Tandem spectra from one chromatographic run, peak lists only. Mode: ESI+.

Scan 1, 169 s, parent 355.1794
mz_array = [79.024,91.024,93.040,107.058,119.060,133.076,135.055,141.069,145.078,147.095,155.061,157.081,163.023,163.090,171.096,173.073,175.091,189.084,197.114,211.042,329.168,355.180];
intensity_array = [0.073,0.056,0.065,0.128,0.067,0.058,0.081,0.069,0.053,0.107,0.056,0.054,0.055,0.056,0.082,0.079,0.067,0.070,0.052,0.058,0.054,1.000];

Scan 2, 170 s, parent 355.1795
mz_array = [91.025,93.041,105.043,119.061,121.038,121.075,135.058,135.093,137.036,143.062,145.080,147.096,157.079,159.096,161.073,171.094,175.089,189.083,199.127,265.100,311.188,355.179];
intensity_array = [0.096,0.071,0.149,0.129,0.063,0.064,0.096,0.103,0.056,0.065,0.093,0.056,0.116,0.067,0.071,0.063,0.057,0.082,0.065,0.095,0.066,1.000];

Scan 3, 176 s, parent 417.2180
mz_array = [91.026,93.042,107.058,123.056,135.094,143.062,159.098,173.074,215.047,233.099,301.130,311.149,327.151,341.199,355.182,357.192,371.174,372.178,385.189,415.172,415.203,417.220];
intensity_array = [0.110,0.112,0.169,0.118,0.099,0.147,0.188,0.100,0.123,0.106,0.117,0.234,0.099,0.133,0.204,0.514,1.000,0.181,0.247,0.135,0.321,0.654];

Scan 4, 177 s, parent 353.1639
mz_array = [91.026,105.042,107.059,109.074,119.060,121.075,131.059,133.077,135.058,137.035,143.061,145.079,147.094,149.074,156.068,157.077,158.083,159.095,161.075,165.069,185.113,353.162];
intensity_array = [0.143,0.207,0.265,0.126,0.242,0.113,0.153,0.152,0.198,0.119,0.131,0.221,0.151,0.135,0.148,0.176,0.115,0.229,0.211,0.132,0.116,1.000];

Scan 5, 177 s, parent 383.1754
mz_array = [93.042,105.043,111.052,119.060,121.074,129.042,131.061,135.057,139.053,145.080,149.038,149.075,158.085,159.059,161.113,171.099,233.138,325.132,339.179,341.124,367.181,383.175];
intensity_array = [0.038,0.057,0.042,0.092,0.078,0.044,0.070,0.044,0.066,0.058,0.038,0.073,0.042,0.037,0.037,0.046,0.040,0.044,0.037,0.053,0.048,1.000];

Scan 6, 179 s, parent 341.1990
mz_array = [91.028,97.037,107.061,121.076,131.062,135.057,143.063,145.078,147.095,149.073,159.059,159.097,169.079,171.099,175.123,179.066,183.098,194.095,211.098,211.130,339.181,341.199];
intensity_array = [0.071,0.128,0.130,0.112,0.124,0.111,0.102,0.172,0.110,0.145,0.091,0.096,0.074,0.081,0.076,0.077,0.102,0.079,0.075,0.098,0.206,1.000];

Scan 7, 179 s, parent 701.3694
mz_array = [353.163,354.168,355.179,355.213,356.181,357.195,369.159,371.174,373.190];
intensity_array = [1.000,0.264,0.589,0.146,0.114,0.352,0.054,0.186,0.219];

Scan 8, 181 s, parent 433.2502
mz_array = [95.058,121.075,145.078,159.095,163.087,175.092,195.096,259.152,301.129,341.197,345.195,359.173,373.188,373.227,374.231,375.198,387.206,401.197,401.225,403.198,431.196,433.250];
intensity_array = [0.043,0.051,0.041,0.041,0.028,0.030,0.036,0.028,0.034,0.041,0.037,0.032,0.084,0.227,0.068,0.047,0.031,0.031,0.027,0.027,0.069,1.000];

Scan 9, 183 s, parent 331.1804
mz_array = [93.042,105.043,107.059,119.060,121.077,131.061,133.077,135.057,143.063,145.079,147.058,149.074,157.079,159.095,161.075,169.081,171.096,173.076,177.071,183.098,185.113,197.114];
intensity_array = [0.549,0.968,0.516,0.986,0.467,0.670,0.616,0.566,0.695,1.000,0.475,0.495,0.973,0.638,0.535,0.776,0.541,0.520,0.770,0.587,0.482,0.550];

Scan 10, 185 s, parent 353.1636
mz_array = [93.041,97.039,107.060,117.046,119.060,121.075,133.077,135.056,145.078,147.058,147.095,149.073,151.089,157.082,159.096,165.071,171.095,173.114,177.070,183.097,213.110,353.164];
intensity_array = [0.039,0.039,0.057,0.041,0.042,0.055,0.044,0.072,0.071,0.034,0.060,0.042,0.034,0.031,0.032,0.035,0.031,0.033,0.031,0.033,0.032,1.000];

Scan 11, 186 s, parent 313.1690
mz_array = [105.043,107.059,119.060,131.061,135.057,142.056,143.062,145.078,149.073,156.071,157.080,159.093,161.076,163.055,171.096,173.076,175.092,177.071,183.097,197.114,209.116,282.230];
intensity_array = [0.649,0.337,0.553,0.446,0.326,0.261,0.237,0.583,0.245,0.272,0.354,0.247,0.301,0.352,0.319,0.259,0.334,0.257,0.280,0.284,0.332,1.000];

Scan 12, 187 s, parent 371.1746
mz_array = [95.021,105.044,163.053,171.099,188.027,219.083,231.120,243.082,257.065,313.163,325.137,325.166,327.150,329.200,339.148,341.127,341.165,353.166,355.178,369.157,369.196,371.175];
intensity_array = [0.068,0.066,0.058,0.077,0.185,0.144,0.057,0.067,0.250,0.065,0.083,0.140,0.107,0.209,0.122,0.094,0.149,0.059,0.103,0.253,0.130,1.000];

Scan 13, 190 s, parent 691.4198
mz_array = [313.203,314.207,355.179,357.195,358.198,359.208,375.206,376.210];
intensity_array = [0.253,0.055,0.151,1.000,0.230,0.095,0.169,0.042];

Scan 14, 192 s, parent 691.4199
mz_array = [313.166,313.202,341.200,342.203,343.214,353.164,355.179,356.184,357.195,358.199,359.210,360.213,371.175,373.190,375.205];
intensity_array = [0.049,0.081,0.690,0.159,0.071,0.050,0.417,0.085,1.000,0.205,0.290,0.062,0.069,0.136,0.114];

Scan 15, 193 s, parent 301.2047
mz_array = [91.026,93.042,95.057,105.043,107.059,109.075,119.060,121.076,131.061,133.078,143.062,145.078,147.095,149.074,157.079,159.095,161.075,163.090,171.096,175.091,183.098,185.114];
intensity_array = [0.385,0.453,0.366,0.526,0.705,0.347,0.459,0.455,0.443,0.663,0.561,1.000,0.536,0.461,0.516,0.780,0.402,0.371,0.553,0.548,0.377,0.552];

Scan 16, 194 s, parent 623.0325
mz_array = [289.930,331.943,351.951,393.963,413.971,415.966,455.983,457.978,475.989,477.985,540.003,541.005,558.015,623.032];
intensity_array = [0.046,0.085,0.053,0.184,0.104,0.112,0.150,0.051,0.168,0.278,0.732,0.078,0.292,1.000];

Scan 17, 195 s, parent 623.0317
mz_array = [289.931,329.950,331.945,351.952,353.946,393.964,413.970,415.969,455.983,457.978,475.991,477.986,478.983,540.004,541.007,558.015,623.032];
intensity_array = [0.053,0.039,0.079,0.065,0.042,0.171,0.101,0.085,0.179,0.043,0.182,0.302,0.042,0.775,0.087,0.260,1.000];

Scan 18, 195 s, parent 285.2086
mz_array = [93.042,105.043,107.059,119.059,121.077,131.061,133.079,143.062,145.078,147.095,157.079,159.096,169.080,171.096,173.111,175.092,183.096,185.113,197.113,199.128,211.130,227.163];
intensity_array = [0.443,0.796,0.458,0.672,0.517,0.840,0.573,0.866,0.809,0.457,0.789,1.000,0.487,0.955,0.410,0.483,0.511,0.808,0.449,0.444,0.571,0.518];

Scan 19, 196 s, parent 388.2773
mz_array = [58.034,85.001,143.064,145.079,149.073,163.053,209.113,245.101,261.101,299.114,301.168,313.130,315.152,341.166,342.233,343.182,343.233,344.243,356.250,359.186,373.189,386.197];
intensity_array = [0.087,0.100,0.094,0.094,0.083,0.115,0.092,0.068,0.070,0.144,0.069,0.119,0.064,0.133,1.000,0.068,0.191,0.111,0.069,0.131,0.095,0.186];

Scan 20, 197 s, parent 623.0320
mz_array = [289.929,331.943,351.952,393.964,413.970,415.965,455.982,457.979,475.989,477.985,478.981,540.004,541.007,558.015,623.031];
intensity_array = [0.048,0.074,0.052,0.160,0.092,0.088,0.152,0.048,0.148,0.314,0.039,0.835,0.088,0.278,1.000];

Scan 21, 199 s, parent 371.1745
mz_array = [105.043,107.061,119.061,131.062,144.067,145.077,146.010,149.075,155.064,157.081,175.089,187.056,195.099,203.048,311.148,325.167,329.201,339.154,354.175,355.176,369.159,371.175];
intensity_array = [0.040,0.031,0.062,0.041,0.035,0.055,0.044,0.034,0.031,0.039,0.037,0.069,0.037,0.036,0.032,0.097,0.092,0.047,0.069,0.102,0.629,1.000];

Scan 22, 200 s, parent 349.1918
mz_array = [93.042,105.043,107.058,119.060,121.039,121.076,131.062,133.077,135.056,143.062,145.079,147.057,149.074,151.090,157.079,159.095,161.076,171.096,173.075,175.092,183.098,211.131];
intensity_array = [0.495,0.909,0.808,1.000,0.970,0.418,0.713,0.612,0.793,0.558,0.781,0.423,0.440,0.532,0.637,0.863,0.474,0.634,0.490,0.643,0.462,0.688];

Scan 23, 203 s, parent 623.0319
mz_array = [287.935,289.931,331.945,343.214,351.952,353.948,393.963,413.969,415.965,455.983,457.980,475.989,477.986,478.986,540.004,541.006,558.015,623.033];
intensity_array = [0.039,0.047,0.098,0.114,0.067,0.045,0.155,0.104,0.104,0.162,0.057,0.209,0.279,0.048,0.801,0.096,0.234,1.000];

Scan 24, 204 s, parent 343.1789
mz_array = [93.040,105.042,107.060,109.074,119.061,121.075,131.061,133.078,135.058,143.062,145.077,149.075,155.063,157.081,159.058,159.094,161.074,173.111,175.059,325.208,341.200,343.179];
intensity_array = [0.005,0.006,0.013,0.006,0.013,0.008,0.009,0.006,0.007,0.008,0.009,0.008,0.008,0.010,0.007,0.010,0.011,0.008,0.005,0.009,0.023,1.000];

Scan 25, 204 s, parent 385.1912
mz_array = [81.039,107.059,145.078,149.074,157.079,159.096,213.069,215.049,215.085,287.113,293.092,299.115,300.116,313.131,327.146,341.174,353.163,354.166,359.181,369.158,383.172,385.191];
intensity_array = [0.008,0.014,0.011,0.008,0.008,0.008,0.011,0.016,0.009,0.017,0.009,0.184,0.021,0.023,0.014,0.009,0.158,0.019,0.020,0.009,0.027,1.000];

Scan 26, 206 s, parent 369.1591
mz_array = [91.026,93.042,105.044,107.058,119.061,121.076,123.057,125.034,133.078,145.078,147.097,151.053,157.081,159.093,169.073,171.095,187.093,188.026,189.106,229.106,323.112,369.160];
intensity_array = [0.049,0.043,0.068,0.065,0.061,0.071,0.044,0.033,0.034,0.077,0.033,0.035,0.072,0.036,0.040,0.047,0.034,0.030,0.044,0.037,0.042,1.000];

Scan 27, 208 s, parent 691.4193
mz_array = [339.183,341.200,343.215,355.179,356.183,357.194,358.198,359.209,373.191];
intensity_array = [0.107,0.056,0.093,0.543,0.153,1.000,0.222,0.170,0.043];

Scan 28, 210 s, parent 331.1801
mz_array = [91.026,93.042,105.043,107.059,119.061,121.040,121.076,131.061,133.078,135.057,143.063,145.078,147.058,149.073,157.079,159.094,161.074,169.081,171.096,175.091,177.071,183.096];
intensity_array = [0.612,0.542,0.923,1.000,0.894,0.581,0.846,0.751,0.993,0.857,0.649,0.983,0.511,0.661,0.913,0.769,0.857,0.683,0.760,0.518,0.734,0.532];

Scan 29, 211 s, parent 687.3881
mz_array = [355.179,356.182,357.195,358.198];
intensity_array = [0.343,0.067,1.000,0.157];

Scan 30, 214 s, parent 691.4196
mz_array = [343.215,355.179,357.195,358.198,359.205,373.191];
intensity_array = [0.124,0.110,1.000,0.230,0.047,0.042];

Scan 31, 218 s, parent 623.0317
mz_array = [289.930,331.944,351.949,353.946,393.963,413.971,415.965,455.982,457.979,475.989,477.986,540.004,541.006,558.014,623.032];
intensity_array = [0.049,0.090,0.051,0.041,0.132,0.093,0.089,0.154,0.045,0.150,0.312,0.800,0.093,0.287,1.000];

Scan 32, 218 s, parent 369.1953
mz_array = [79.024,105.043,107.058,119.059,131.060,133.077,135.095,143.064,145.079,147.061,147.094,149.075,161.073,171.096,173.111,177.108,181.078,183.099,185.112,225.152,353.169,369.195];
intensity_array = [0.017,0.024,0.021,0.016,0.015,0.035,0.015,0.018,0.020,0.014,0.019,0.013,0.020,0.020,0.013,0.014,0.014,0.014,0.016,0.014,0.015,1.000];

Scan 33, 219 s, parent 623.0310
mz_array = [289.934,331.944,351.952,393.965,413.970,415.967,455.983,457.981,475.991,477.985,540.004,541.006,558.015,623.032];
intensity_array = [0.037,0.079,0.055,0.154,0.099,0.090,0.156,0.043,0.186,0.294,0.795,0.100,0.224,1.000];

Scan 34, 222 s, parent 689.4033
mz_array = [311.151,325.167,339.184,353.163,355.179,356.183,357.195,358.198];
intensity_array = [0.206,0.045,0.042,0.047,0.734,0.161,1.000,0.190];

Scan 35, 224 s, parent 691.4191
mz_array = [160.065,311.151,353.163,355.179,356.183,357.195,358.199,359.208];
intensity_array = [0.042,0.137,0.050,0.251,0.080,1.000,0.227,0.094];

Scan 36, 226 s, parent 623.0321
mz_array = [289.932,329.950,331.944,351.951,393.963,413.971,415.967,455.982,457.979,475.990,477.985,478.985,540.004,541.007,558.015,623.031];
intensity_array = [0.047,0.037,0.093,0.072,0.170,0.103,0.115,0.137,0.042,0.204,0.316,0.042,0.870,0.101,0.268,1.000];

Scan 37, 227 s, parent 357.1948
mz_array = [93.042,105.043,107.058,109.038,133.078,143.061,145.079,147.093,157.081,159.096,169.081,171.098,183.097,187.091,203.089,299.188,311.149,313.201,339.185,341.197,355.178,357.194];
intensity_array = [0.033,0.047,0.049,0.040,0.045,0.032,0.064,0.063,0.038,0.054,0.032,0.039,0.064,0.034,0.038,0.032,0.070,0.054,0.069,0.036,0.555,1.000];

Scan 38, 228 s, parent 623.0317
mz_array = [289.930,331.944,351.948,393.964,395.960,413.971,415.966,455.983,457.980,475.989,477.985,540.004,541.006,558.017,623.032];
intensity_array = [0.046,0.072,0.056,0.169,0.040,0.105,0.103,0.152,0.039,0.168,0.306,0.874,0.091,0.270,1.000];

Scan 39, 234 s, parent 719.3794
mz_array = [188.024,202.042,257.065,285.171,311.151,312.155,339.148,353.163,354.171,355.177,357.194,358.198,359.210,369.160,369.196,371.175,372.179,373.189,375.240,387.207,388.209,401.223];
intensity_array = [0.075,0.181,0.125,0.150,0.293,0.093,0.262,0.346,0.416,0.313,0.322,0.080,0.075,0.110,0.147,1.000,0.231,0.300,0.094,0.803,0.168,0.142];

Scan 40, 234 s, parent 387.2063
mz_array = [124.996,285.170,286.174,387.207];
intensity_array = [0.188,0.729,0.113,1.000];

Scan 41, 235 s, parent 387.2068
mz_array = [124.996,285.170,286.174,327.184,387.206];
intensity_array = [0.257,0.757,0.104,0.044,1.000];

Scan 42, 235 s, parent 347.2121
mz_array = [81.039,93.042,105.043,107.058,119.060,121.076,131.062,133.077,135.057,145.079,149.072,157.079,159.059,159.095,161.073,169.081,171.096,173.075,173.112,183.097,185.113,229.106];
intensity_array = [0.452,0.527,0.743,0.620,1.000,0.505,0.718,0.560,0.627,0.808,0.436,0.582,0.432,0.774,0.638,0.422,0.604,0.537,0.535,0.484,0.454,0.446];

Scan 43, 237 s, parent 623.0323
mz_array = [289.932,331.943,351.951,393.964,413.971,415.966,455.983,457.981,475.990,477.986,478.979,540.003,541.009,558.016,623.032];
intensity_array = [0.053,0.076,0.063,0.157,0.106,0.109,0.156,0.047,0.149,0.308,0.043,0.804,0.082,0.278,1.000];

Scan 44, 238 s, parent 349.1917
mz_array = [91.026,93.041,105.043,107.059,119.060,121.076,131.061,133.077,143.062,145.078,147.094,149.074,155.064,157.080,159.095,163.054,169.081,171.096,177.070,183.097,195.098,209.115];
intensity_array = [0.473,0.421,0.750,0.646,0.567,0.483,1.000,0.673,0.572,0.946,0.461,0.505,0.411,0.685,0.602,0.352,0.408,0.529,0.354,0.392,0.354,0.375];

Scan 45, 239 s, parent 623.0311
mz_array = [289.931,291.926,331.944,351.951,373.956,393.964,413.973,415.965,455.983,457.979,475.988,477.985,540.004,541.008,558.016,623.031];
intensity_array = [0.054,0.042,0.081,0.071,0.045,0.168,0.104,0.115,0.141,0.052,0.180,0.291,0.837,0.099,0.275,1.000];

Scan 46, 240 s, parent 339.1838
mz_array = [93.041,95.057,105.043,117.046,119.061,121.074,131.060,133.077,135.056,143.062,145.079,155.065,159.096,163.092,171.096,173.074,175.092,175.125,177.106,195.095,225.144,339.184];
intensity_array = [0.108,0.063,0.149,0.069,0.119,0.082,0.080,0.064,0.088,0.082,0.066,0.099,0.128,0.111,0.141,0.098,0.133,0.063,0.107,0.082,0.068,1.000];

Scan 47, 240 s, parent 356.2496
mz_array = [93.043,95.058,105.044,107.059,119.060,121.077,131.061,133.077,135.054,143.063,145.080,147.096,149.076,157.084,159.096,173.077,173.113,179.019,197.113,227.126,281.178,315.179];
intensity_array = [0.458,0.376,0.726,0.623,0.759,0.865,0.509,0.560,0.455,0.630,1.000,0.482,0.635,0.572,0.852,0.434,0.413,0.400,0.440,0.461,0.410,0.476];

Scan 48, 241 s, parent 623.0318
mz_array = [289.932,331.945,351.951,393.963,395.961,413.973,415.967,455.984,457.980,475.989,477.985,478.985,540.003,541.005,558.015,623.031];
intensity_array = [0.051,0.107,0.068,0.156,0.038,0.107,0.113,0.145,0.049,0.175,0.309,0.042,0.824,0.069,0.228,1.000];

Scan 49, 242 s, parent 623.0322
mz_array = [289.930,290.917,331.944,351.953,353.948,393.964,413.972,415.967,455.982,457.977,475.990,477.985,540.004,541.005,558.015,623.032];
intensity_array = [0.051,0.036,0.082,0.069,0.042,0.146,0.087,0.101,0.136,0.064,0.181,0.276,0.814,0.081,0.239,1.000];

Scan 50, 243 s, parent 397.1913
mz_array = [95.058,105.043,119.061,131.061,145.080,147.094,149.077,157.080,159.095,161.074,171.094,173.114,199.131,203.123,337.167,338.170,339.181,355.183,356.179,357.198,359.210,397.192];
intensity_array = [0.083,0.080,0.122,0.122,0.096,0.075,0.098,0.086,0.131,0.091,0.119,0.067,0.076,0.072,0.290,0.075,0.270,0.089,0.069,0.080,0.080,1.000];

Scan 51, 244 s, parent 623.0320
mz_array = [289.932,331.944,351.950,393.963,413.971,415.966,455.983,457.978,475.990,477.985,540.003,541.008,558.015,623.033];
intensity_array = [0.040,0.077,0.077,0.161,0.105,0.115,0.154,0.047,0.150,0.288,0.825,0.091,0.275,1.000];

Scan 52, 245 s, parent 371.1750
mz_array = [159.021,159.096,187.018,188.025,202.042,245.064,257.064,258.066,311.151,312.155,329.163,339.147,340.151,341.157,354.169,357.157,369.194,371.175];
intensity_array = [0.070,0.043,0.042,0.305,0.209,0.264,0.381,0.044,0.382,0.056,0.056,1.000,0.168,0.040,0.064,0.071,0.083,0.167];

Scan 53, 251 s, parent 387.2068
mz_array = [93.042,119.060,124.996,131.059,133.075,143.097,145.079,285.171,286.173,325.206,327.182,341.172,355.178,357.193,359.180,371.176,385.190,385.229,387.206];
intensity_array = [0.020,0.018,0.111,0.020,0.025,0.032,0.019,0.436,0.047,0.021,0.021,0.018,0.023,0.039,0.020,0.028,0.126,0.036,1.000];

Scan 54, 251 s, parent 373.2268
mz_array = [107.060,131.060,133.077,145.078,157.078,159.096,169.081,171.097,355.216,371.212,373.227];
intensity_array = [0.014,0.014,0.015,0.021,0.018,0.024,0.014,0.018,0.017,0.334,1.000];

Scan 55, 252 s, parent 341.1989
mz_array = [95.058,105.044,107.058,109.038,119.060,121.039,121.076,133.077,135.093,143.062,145.079,149.075,157.079,159.059,159.097,161.074,173.077,173.109,199.131,201.109,339.184,341.199];
intensity_array = [0.036,0.046,0.056,0.035,0.051,0.036,0.046,0.062,0.035,0.057,0.060,0.079,0.043,0.066,0.043,0.081,0.036,0.038,0.035,0.035,0.085,1.000];

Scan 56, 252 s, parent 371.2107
mz_array = [81.041,93.040,105.043,133.078,135.092,143.061,145.077,157.078,171.098,173.113,215.050,297.133,369.155,369.196,371.211];
intensity_array = [0.005,0.006,0.005,0.011,0.005,0.007,0.013,0.006,0.008,0.008,0.013,0.006,0.012,0.014,1.000];

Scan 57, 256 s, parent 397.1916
mz_array = [93.041,109.074,119.061,131.061,165.034,167.050,213.073,256.093,309.136,337.167,338.172,339.182,355.179,356.184,397.191];
intensity_array = [0.043,0.031,0.032,0.025,0.182,0.148,0.039,0.073,0.054,0.613,0.128,0.064,0.153,0.039,1.000];

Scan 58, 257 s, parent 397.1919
mz_array = [95.056,105.040,119.061,121.075,131.062,143.063,147.095,149.073,157.079,161.075,165.036,167.050,175.089,187.131,213.070,337.168,338.171,339.180,341.199,355.179,357.191,397.192];
intensity_array = [0.058,0.044,0.073,0.063,0.074,0.041,0.049,0.049,0.049,0.045,0.040,0.080,0.042,0.055,0.047,0.629,0.168,0.207,0.063,0.166,0.061,1.000];

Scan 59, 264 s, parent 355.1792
mz_array = [81.040,93.040,105.044,107.057,121.074,131.063,133.077,134.012,135.055,145.039,145.079,147.021,157.080,159.059,161.111,177.069,187.055,228.060,270.109,325.165,338.177,355.179];
intensity_array = [0.014,0.012,0.016,0.015,0.009,0.014,0.010,0.011,0.012,0.010,0.014,0.013,0.009,0.011,0.009,0.012,0.017,0.013,0.009,0.014,0.015,1.000];

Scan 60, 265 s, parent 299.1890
mz_array = [91.026,105.043,107.059,119.060,131.062,133.076,135.057,143.063,145.079,147.094,149.073,157.080,159.095,161.075,163.090,169.080,171.096,175.091,183.096,185.112,197.114,199.131];
intensity_array = [0.455,1.000,0.776,0.667,0.917,0.850,0.417,0.604,0.730,0.557,0.456,0.812,0.647,0.653,0.530,0.487,0.574,0.627,0.476,0.455,0.452,0.455];

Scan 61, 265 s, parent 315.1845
mz_array = [93.041,105.043,107.059,119.060,121.076,131.062,133.077,135.057,143.062,145.078,147.058,149.074,157.080,159.095,161.075,163.055,169.080,171.096,173.112,177.072,183.097,185.114];
intensity_array = [0.483,0.906,0.744,0.982,0.657,0.656,0.746,0.489,0.689,0.930,0.577,0.560,1.000,0.652,0.645,0.515,0.436,0.647,0.588,0.573,0.498,0.542];

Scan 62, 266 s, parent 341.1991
mz_array = [91.026,93.040,105.042,119.059,131.064,133.077,135.094,143.064,145.078,147.093,148.066,149.077,157.080,159.095,161.075,171.095,175.093,183.099,223.127,283.197,339.185,341.199];
intensity_array = [0.089,0.088,0.192,0.091,0.091,0.180,0.058,0.095,0.162,0.123,0.058,0.124,0.133,0.158,0.093,0.103,0.093,0.081,0.069,0.081,0.468,1.000];

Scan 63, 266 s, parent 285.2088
mz_array = [105.043,107.059,119.059,121.075,131.062,133.077,143.062,145.078,147.094,157.079,159.096,169.080,171.096,173.113,183.096,185.114,197.114,199.131,211.131,225.147,227.164,285.208];
intensity_array = [0.624,0.484,0.881,0.446,0.490,0.611,0.505,0.995,0.422,0.924,0.923,0.469,1.000,0.402,0.460,0.492,0.365,0.339,0.586,0.536,0.469,0.348];

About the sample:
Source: Sarcophyton glaucum
Mass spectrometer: maXis
Extract: dichloromethane-methanol (1:1)
Method: C18 reverse phase, ESI positive, maXis
Material: soft coral, dried
Setting: marine, 5-30 m depth
Data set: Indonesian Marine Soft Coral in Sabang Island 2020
